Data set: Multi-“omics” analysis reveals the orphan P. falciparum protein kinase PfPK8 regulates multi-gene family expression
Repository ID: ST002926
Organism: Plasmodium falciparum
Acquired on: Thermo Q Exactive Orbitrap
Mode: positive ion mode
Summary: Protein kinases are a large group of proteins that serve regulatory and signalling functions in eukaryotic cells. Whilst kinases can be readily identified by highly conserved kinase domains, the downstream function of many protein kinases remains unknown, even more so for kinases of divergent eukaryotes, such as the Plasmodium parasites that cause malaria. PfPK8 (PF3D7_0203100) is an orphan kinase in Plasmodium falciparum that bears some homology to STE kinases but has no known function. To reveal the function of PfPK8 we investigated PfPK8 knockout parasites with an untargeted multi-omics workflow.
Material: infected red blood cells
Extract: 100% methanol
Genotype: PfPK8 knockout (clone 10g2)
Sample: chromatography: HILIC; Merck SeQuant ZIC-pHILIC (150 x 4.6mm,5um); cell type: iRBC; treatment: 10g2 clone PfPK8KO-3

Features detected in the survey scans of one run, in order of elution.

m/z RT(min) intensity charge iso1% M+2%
1200.712 26.22 1.5e5 - - -
865.286 26.22 1.4e5 - - -
866.753 26.22 1.4e5 - - -
968.777 26.23 1.3e6 1 18 -
486.837 26.23 1.3e6 1 4 -
758.821 26.23 1.3e6 1 17 -
822.794 26.23 1.1e6 1 12 -
506.874 26.23 1.1e6 - - -
537.874 26.23 1.0e6 1 7 -
643.838 26.23 1.0e6 1 13 -
475.874 26.23 9.9e5 1 5 -
208.938 26.23 8.6e5 - - -
559.856 26.23 8.6e5 1 14 -
906.776 26.23 8.1e5 1 18 -
811.803 26.23 7.7e5 1 16 -
926.786 26.23 7.3e5 1 31 -
990.759 26.23 5.4e5 - - -
539.847 26.23 4.8e5 - - -
780.799 26.23 4.3e5 - - -
435.855 26.23 3.9e5 - - -
371.882 26.23 3.8e5 - - -
864.784 26.23 3.7e5 - - -
455.865 26.23 3.6e5 - - -
948.768 26.23 3.5e5 - - -
843.305 26.23 3.3e5 2 60 -
720.774 26.23 3.2e5 - - -
128.970 26.23 3.1e5 - - -
307.896 26.23 3.1e5 - - -
1220.724 26.23 3.0e5 - - -
759.323 26.23 2.7e5 2 83 -
844.775 26.23 2.6e5 - - -
706.340 26.23 2.4e5 2 49 -
541.819 26.23 2.1e5 - - -
969.278 26.23 2.0e5 2 118 -
477.847 26.23 2.0e5 - - -
927.286 26.23 1.8e5 2 122 -
88.979 26.23 1.8e5 - - -
507.376 26.23 1.5e5 - - -
938.277 26.23 1.5e5 2 70 -
823.295 26.23 1.4e5 2 98 -
1127.720 26.23 1.4e5 - - -
1011.268 26.23 1.3e5 - - -
1022.260 26.23 1.3e5 - - -
590.856 26.25 1.4e6 - - -
663.848 26.25 1.2e6 - - -
413.860 26.25 1.2e6 - - -
601.847 26.25 1.2e6 1 14 -
705.839 26.25 1.1e6 1 11 -
685.829 26.25 1.1e6 1 15 -
592.829 26.25 1.0e6 - - -
727.821 26.25 9.5e5 1 16 -
747.830 26.25 9.4e5 - - -
769.812 26.25 9.4e5 1 14 -
842.803 26.25 9.3e5 1 22 -
789.821 26.25 8.2e5 - - -
466.844 26.25 7.9e5 - - -
1030.777 26.25 7.3e5 1 18 -
831.812 26.25 6.5e5 - - -
698.793 26.25 5.7e5 - - -
696.815 26.25 5.5e5 - - -
444.874 26.25 5.4e5 - - -
581.837 26.25 4.8e5 - - -
979.768 26.25 4.0e5 - - -
1021.759 26.25 3.8e5 1 24 -
915.794 26.25 3.7e5 - - -
499.827 26.25 3.4e5 - - -
675.340 26.25 3.4e5 - - -
957.785 26.25 3.2e5 - - -
320.904 26.25 3.1e5 - - -
664.349 26.25 2.9e5 - - -
611.869 26.25 2.8e5 - - -
1158.721 26.25 2.6e5 - - -
1147.730 26.25 2.5e5 - - -
550.835 26.25 2.4e5 - - -
538.376 26.25 2.1e5 2 36 -
391.891 26.25 2.1e5 - - -
1242.704 26.25 2.0e5 - - -
813.775 26.25 1.8e5 - - -
403.384 26.25 1.8e5 - - -
1012.739 26.25 1.7e5 - - -
802.809 26.25 1.7e5 - - -
959.758 26.25 1.4e5 - - -
128.989 26.25 1.4e5 - - -
655.331 26.25 1.4e5 - - -
579.865 26.26 1.4e6 1 11 -
128.961 26.26 1.1e6 - - -
658.774 26.26 8.9e5 - - -
528.855 26.26 6.9e5 - - -
517.865 26.26 6.4e5 - - -
636.792 26.26 6.0e5 - - -
495.883 26.26 5.7e5 - - -
1114.760 26.26 4.4e5 - - -
623.829 26.26 4.3e5 - - -
422.892 26.26 4.2e5 - - -
1010.767 26.26 4.1e5 - - -
319.903 26.26 4.1e5 - - -
393.863 26.26 4.0e5 - - -
717.331 26.26 2.9e5 - - -
801.314 26.26 2.8e5 - - -
749.803 26.26 2.7e5 - - -
